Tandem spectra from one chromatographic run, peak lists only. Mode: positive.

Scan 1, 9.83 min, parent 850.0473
strong (>30%): 808.004
medium (5-30%): 125.002 125.029 180.977 184.074 232.920 233.972 241.110 269.917 299.923 317.929 368.983 397.031 431.940 441.805 442.793 443.782 452.932 543.963 603.688 635.982 639.222 670.080 675.984 759.903 805.466 809.002 850.055

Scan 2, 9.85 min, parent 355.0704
strong (>30%): 115.966 331.303 355.067
medium (5-30%): 75.028 91.059 113.065 117.073 120.051 124.087 125.096 133.971 135.085 151.983 159.969 170.980 197.083 206.968 219.871 264.271 268.973 281.169 284.990 286.995 295.282 305.811 307.014 328.861 335.820

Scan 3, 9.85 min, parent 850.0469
strong (>30%): 807.999
medium (5-30%): 101.058 154.931 162.907 184.070 199.990 219.153 227.925 228.910 231.017 245.935 248.880 265.157 299.053 301.145 320.921 375.255 543.962 544.944 545.664 705.265 708.917 774.279 787.053 808.474 808.995 822.118 850.049

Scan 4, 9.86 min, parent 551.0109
strong (>30%): 526.484 527.999 536.996 537.498
medium (5-30%): 95.010 115.967 117.960 133.978 151.049 200.962 229.915 248.788 286.854 290.151 335.787 398.284 414.053 463.398 471.983 480.995 481.976 509.990 526.988 528.985 531.650 533.654 538.495 548.511

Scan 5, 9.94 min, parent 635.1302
strong (>30%): 635.130
medium (5-30%): 100.060 111.022 151.037 167.004 190.002 193.027 207.032 233.141 258.782 264.281 283.008 292.112 299.059 331.108 345.907 359.096 370.678 404.716 415.043 477.795 519.192 537.904 615.037 632.149 633.168 633.287 633.447

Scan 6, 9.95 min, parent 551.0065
strong (>30%): 75.027 117.959 527.998 528.488 528.992 536.996 537.996
medium (5-30%): 97.068 115.966 149.953 184.958 188.938 212.911 228.896 229.924 299.931 310.056 360.017 378.188 387.762 396.959 471.987 472.984 479.431 481.982 506.486 526.994 537.498

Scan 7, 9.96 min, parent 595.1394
strong (>30%): 223.063 225.046 281.048 283.039 285.014 297.082 299.062 355.073
medium (5-30%): 142.044 155.017 207.030 269.011 286.864 295.869 298.081 301.001 304.018 356.071 357.082 375.164 425.762 441.156 454.888 474.744 499.153 546.881 547.395 593.393

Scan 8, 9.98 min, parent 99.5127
strong (>30%): 88.005 97.010
medium (5-30%): 79.000 89.002 98.006
weak (<5%): 79.997 83.999 93.000

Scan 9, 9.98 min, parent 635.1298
strong (>30%): 635.127
medium (5-30%): 76.034 86.029 139.891 191.973 299.052 300.068 301.061 347.970 358.064 391.987 417.092 427.325 633.156
weak (<5%): 75.027 158.989 184.075 191.002 207.025 225.038 297.080 299.086 375.093 435.118 481.293 499.562 540.853 609.026

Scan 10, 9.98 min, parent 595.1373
strong (>30%): 223.063 225.041 297.081 298.080 299.058 301.066 355.070
medium (5-30%): 141.002 181.981 211.098 238.006 241.086 250.777 252.888 266.996 280.828 281.049 286.922 297.027 356.067 371.092 373.081 384.746 505.347 524.718 539.667 540.995 593.075

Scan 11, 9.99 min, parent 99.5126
strong (>30%): 88.005 97.010
medium (5-30%): 78.999 83.998 89.002 96.012 98.008

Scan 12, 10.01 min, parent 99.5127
strong (>30%): 88.005 97.010
medium (5-30%): 78.999 89.002 98.008
weak (<5%): 83.998 93.002 96.010

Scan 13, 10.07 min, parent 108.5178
strong (>30%): 87.007 88.004 96.009 97.009 98.012 103.096 106.016
medium (5-30%): 88.018 89.008 105.013

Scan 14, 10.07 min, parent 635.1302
strong (>30%): 635.130
medium (5-30%): 223.063 226.054 281.053 299.057 301.072 633.131
weak (<5%): 119.094 195.088 227.040 229.089 248.999 285.062 297.088 298.087 300.077 337.163 356.062 357.089 367.724 386.737 404.755 436.472 449.308 535.997 539.964 617.133 631.923

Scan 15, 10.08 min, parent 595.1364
strong (>30%): 297.083 299.061 355.068 357.074
medium (5-30%): 163.009 205.017 207.032 223.072 225.042 268.966 281.053 282.054 283.033 285.005 290.922 300.070 301.056 310.796 321.795 344.978 356.071 371.092 373.077 418.993 455.166 463.323 464.709 521.719

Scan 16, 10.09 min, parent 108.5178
strong (>30%): 78.998 94.014 96.007 97.011 98.014
medium (5-30%): 76.000 77.999 87.004 88.005 99.015 102.953 106.014 106.977 107.013

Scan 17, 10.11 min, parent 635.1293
strong (>30%): 635.131
medium (5-30%): 297.096 357.067 373.098
weak (<5%): 75.037 104.105 147.064 174.988 177.163 184.074 223.063 283.060 284.990 295.980 299.067 300.062 305.250 325.923 341.787 346.888 350.708 358.058 366.685 431.083 481.075 563.660 596.805 633.156

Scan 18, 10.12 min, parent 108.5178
strong (>30%): 87.002 97.009 106.016
medium (5-30%): 78.000 78.999 79.996 88.005 89.904 94.012 96.008 98.008 100.012 105.017

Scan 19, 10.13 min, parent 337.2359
strong (>30%): 337.237
medium (5-30%): 89.061 137.036 148.828 151.114 156.991 157.017 200.851 201.857 201.873 203.031 210.125 210.875 249.983 276.878 277.138 281.047 294.906 299.060 306.666 310.024 310.845 327.970

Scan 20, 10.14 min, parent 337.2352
strong (>30%): 337.238
medium (5-30%): 141.094 152.988 167.017 169.945 179.108 204.880 207.037 254.131 255.032 290.880 291.857 294.246 312.907 327.056 327.701 332.952 335.150
weak (<5%): 228.881

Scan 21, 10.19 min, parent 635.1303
strong (>30%): 635.130
medium (5-30%): 357.069
weak (<5%): 123.045 193.081 207.010 208.923 223.059 225.042 236.133 247.828 250.914 267.989 299.061 300.087 346.792 355.061 356.070 404.960 412.078 448.267 501.752 508.085 519.808 571.036 598.007 632.244 633.155 633.326

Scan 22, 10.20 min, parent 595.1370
strong (>30%): 207.030 225.041 297.083 299.062 355.072
medium (5-30%): 105.033 139.004 197.870 208.030 209.012 223.067 226.042 248.993 265.020 281.049 282.061 283.055 285.004 298.082 300.064 301.060 307.746 356.072 357.071 371.103 451.026 493.280 537.233

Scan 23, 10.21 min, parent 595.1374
strong (>30%): 223.066 225.043 281.054 299.062 300.065 355.075
medium (5-30%): 97.080 151.836 207.036 208.031 209.010 226.042 265.017 284.030 285.009 297.087 298.090 300.105 301.056 301.065 303.061 344.989 356.071 357.067 371.247 407.281 497.097 560.328

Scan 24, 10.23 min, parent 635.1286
strong (>30%): 635.130
weak (<5%): 121.065 178.894 207.031 223.057 225.055 268.825 297.082 301.059 338.189 338.898 356.066 371.063 374.082 375.088 410.960 414.940 462.678 493.901 513.961 535.673 539.093 580.952 587.494 610.246 633.138 633.166 633.251

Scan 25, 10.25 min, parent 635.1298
strong (>30%): 635.127
weak (<5%): 141.069 177.100 183.049 189.974 209.031 215.104 217.126 287.002 287.812 299.073 301.059 357.070 373.264 400.747 402.966 403.848 426.254 437.027 464.098 530.525 539.120 546.829 562.945 566.684 567.133 622.060 633.177

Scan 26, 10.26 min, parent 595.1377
strong (>30%): 234.822 281.054 293.039 299.058
medium (5-30%): 91.057 139.011 195.968 198.078 224.065 265.022 300.070 310.320 343.035 350.747 354.745 355.069 356.081 357.142 365.174 373.087 418.086 420.794 423.239 435.679 442.725 478.346 509.108 581.084

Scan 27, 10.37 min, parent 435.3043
strong (>30%): 184.074 426.804 435.308
medium (5-30%): 151.912 154.057 171.014 209.093 225.042 238.040 238.094 241.806 269.006 284.261 285.021 317.092 324.985 355.061 356.020 358.070 362.725 367.189 368.207 371.107 375.091 377.153 421.818 426.293 433.258

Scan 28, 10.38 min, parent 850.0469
strong (>30%): 808.002
medium (5-30%): 184.074 227.922 563.972 570.853 655.982 675.982 809.006 813.517 850.054
weak (<5%): 126.033 154.936 182.969 225.012 243.933 248.781 266.000 318.935 359.939 386.746 430.709 515.958 599.092 620.110 677.023 745.437 810.004 832.586

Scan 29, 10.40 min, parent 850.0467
strong (>30%): 807.996
medium (5-30%): 184.073 212.915 215.878 222.999 223.098 225.933 226.999 248.923 266.998 272.977 344.927 348.976 412.654 451.957 543.966 551.630 553.965 574.031 655.998 675.984 728.908 807.875 808.277 809.000 846.571 848.119 850.048

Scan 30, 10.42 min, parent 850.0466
strong (>30%): 807.999
medium (5-30%): 116.077 167.944 184.070 208.965 212.923 258.963 281.980 299.931 319.925 383.146 439.939 502.388 543.961 560.421 583.964 614.473 646.445 655.957 675.982 724.495 783.564 803.429 809.005 847.446 850.052
weak (<5%): 254.961 342.929

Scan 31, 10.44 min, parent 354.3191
strong (>30%): 77.003 131.090 184.072 331.309 354.322
medium (5-30%): 75.030 83.084 99.061 107.050 109.063 111.116 113.078 115.962 131.980 145.100 151.023 154.006 189.008 194.863 201.026 215.028 251.273 264.220 311.903 314.303 314.905 315.816 332.308

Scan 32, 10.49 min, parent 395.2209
strong (>30%): 173.010 184.074 189.010 199.005 264.268 331.182 349.193 367.198
medium (5-30%): 115.964 141.993 143.005 170.993 177.013 184.987 239.053 262.253 313.170 313.205 333.171 337.207 351.177 368.204 369.193 371.371 372.145 372.210 374.205 388.794

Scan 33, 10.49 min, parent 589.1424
strong (>30%): 589.149
medium (5-30%): 131.091 147.082 174.010 185.110 192.997 203.852 209.019 209.079 223.058 225.066 239.222 270.983 281.054 288.855 299.091 301.048 302.053 353.299 358.999 416.766 475.083 478.343 525.691 544.951 564.081 571.240 587.139

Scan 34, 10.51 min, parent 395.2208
strong (>30%): 124.999 160.996 174.993 177.012 179.001 184.077 273.104 315.169 349.186 351.180 367.195 368.200 372.203
medium (5-30%): 79.052 147.000 158.994 183.072 184.992 186.979 199.046 203.029 229.078 239.044 313.169 331.171 332.181 333.176 354.192

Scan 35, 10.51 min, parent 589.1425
strong (>30%): 589.145
medium (5-30%): 83.022 142.979 145.064 155.000 169.013 176.099 184.074 188.096 194.963 211.013 226.056 227.047 240.093 248.918 268.804 299.080 307.936 311.094 320.204 355.075 382.743 412.291 422.965 521.161 570.502 573.320 586.157

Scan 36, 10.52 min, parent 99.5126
strong (>30%): 88.005 97.010
medium (5-30%): 78.998 89.003 98.006
weak (<5%): 83.997

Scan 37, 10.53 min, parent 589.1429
strong (>30%): 589.141
medium (5-30%): 83.023 135.069 147.061 163.020 209.031 223.062 225.061 298.966 387.062 394.707 408.988 461.653
weak (<5%): 81.066 124.998 184.080 393.734 413.055 431.295 448.268 465.667 481.090 481.680 482.550 503.041 535.510 555.344 561.720

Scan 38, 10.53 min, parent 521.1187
strong (>30%): 223.068 225.047 226.044 281.057 299.057
medium (5-30%): 107.085 125.025 132.086 183.061 207.033 224.065 249.142 267.004 267.277 267.996 273.176 282.049 283.054 287.108 300.063 301.060 323.156 402.976 445.171 477.731 501.121 518.357 519.396

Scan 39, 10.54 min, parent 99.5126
strong (>30%): 88.005 97.010 98.007
medium (5-30%): 78.998 89.003
weak (<5%): 83.997 87.005 92.949 96.014

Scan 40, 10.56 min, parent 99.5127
strong (>30%): 88.005 97.009 98.008
medium (5-30%): 78.999 89.003
weak (<5%): 79.997 83.997 87.005

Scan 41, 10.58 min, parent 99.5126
strong (>30%): 88.005 97.010
medium (5-30%): 79.000 89.002 98.008
weak (<5%): 83.997 93.001 96.009

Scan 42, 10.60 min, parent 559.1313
strong (>30%): 559.134
medium (5-30%): 184.070
weak (<5%): 137.042 143.961 167.043 202.168 223.065 225.064 226.157 234.930 239.087 256.911 268.978 326.964 327.959 343.204 346.974 355.371 356.118 373.103 384.957 438.787 478.993 481.988 512.694 514.148 516.615 522.164

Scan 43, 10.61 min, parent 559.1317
strong (>30%): 559.132
weak (<5%): 135.978 146.964 207.034 223.062 224.029 225.057 226.048 227.041 268.994 283.048 284.032 299.068 301.064 355.064 356.076 357.069 371.107 372.104 373.101 374.095 375.078 391.263 404.004 470.866 478.353 482.254 512.681

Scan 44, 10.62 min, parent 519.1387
strong (>30%): 149.048 281.050 299.063
medium (5-30%): 147.067 167.054 207.033 217.951 223.073 225.042 229.070 239.101 266.994 283.030 285.020 300.063 300.194 301.062 326.964 344.974 346.981 350.791 415.038 416.044 455.739 498.009 503.107 505.091 506.111

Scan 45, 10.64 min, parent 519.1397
strong (>30%): 299.061
medium (5-30%): 147.066 149.046 167.056 168.054 223.067 248.988 265.021 266.016 281.051 282.052 297.085 300.064 301.061 326.968 344.976 345.974 346.971 359.031 415.039 416.037 417.039 503.102 504.106
weak (<5%): 226.047 283.032 283.054 505.097

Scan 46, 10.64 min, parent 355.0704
strong (>30%): 285.011 331.303 355.070
medium (5-30%): 91.054 117.075 133.974 147.084 222.861 223.885 250.968 266.996 267.997 268.985 286.004 287.003 303.018 314.292 333.309
weak (<5%): 77.005 109.069 117.959 123.082 207.043 273.153 280.953 281.015 313.302 324.984

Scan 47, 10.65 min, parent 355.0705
strong (>30%): 285.008 355.071
medium (5-30%): 91.059 147.088 250.968 251.968 267.001 267.994 268.980 303.021 331.302
weak (<5%): 77.006 117.957 131.087 159.971 174.991 208.004 215.014 222.937 224.104 240.946 241.954 255.025 264.279 270.974 280.973 286.011 323.020

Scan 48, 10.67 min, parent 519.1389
strong (>30%): 299.063 300.062
medium (5-30%): 147.067 149.045 167.056 225.042 239.095 281.053 282.049 283.033 301.061 326.967 344.977 359.030 415.039 416.040 417.035 503.107 504.108
weak (<5%): 221.087 223.066 265.020 266.999 345.977 360.032 505.105

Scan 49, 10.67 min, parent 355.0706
strong (>30%): 285.010 355.072
medium (5-30%): 75.027 91.058 266.998 268.986 269.980 286.010 287.007 303.020
weak (<5%): 89.043 93.036 95.014 117.074 121.069 149.105 196.974 211.919 250.966 265.292 268.006 269.249 278.972 283.177 288.007 331.300 333.832 349.305

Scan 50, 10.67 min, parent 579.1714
strong (>30%): 281.052 299.063 300.065 503.110
medium (5-30%): 147.065 149.046 167.056 223.064 225.044 239.096 248.990 265.020 267.001 282.052 283.034 301.061 326.965 344.976 359.029 415.038 416.037 504.111 505.107 519.135 521.141
weak (<5%): 207.032 328.966 341.017

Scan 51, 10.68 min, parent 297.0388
strong (>30%): 223.065 225.044 260.029 261.028
medium (5-30%): 91.060 191.003 207.037 208.035 224.066 226.042 227.022 236.956 248.987 250.971 251.027 259.031 262.026 265.018 266.999 268.000 270.033 281.051 282.055 283.032 284.034 289.013 290.020 297.040

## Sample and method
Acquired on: maXis 4G
This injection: run type: blank
Project: Nobel twin study blood plasma
Accession: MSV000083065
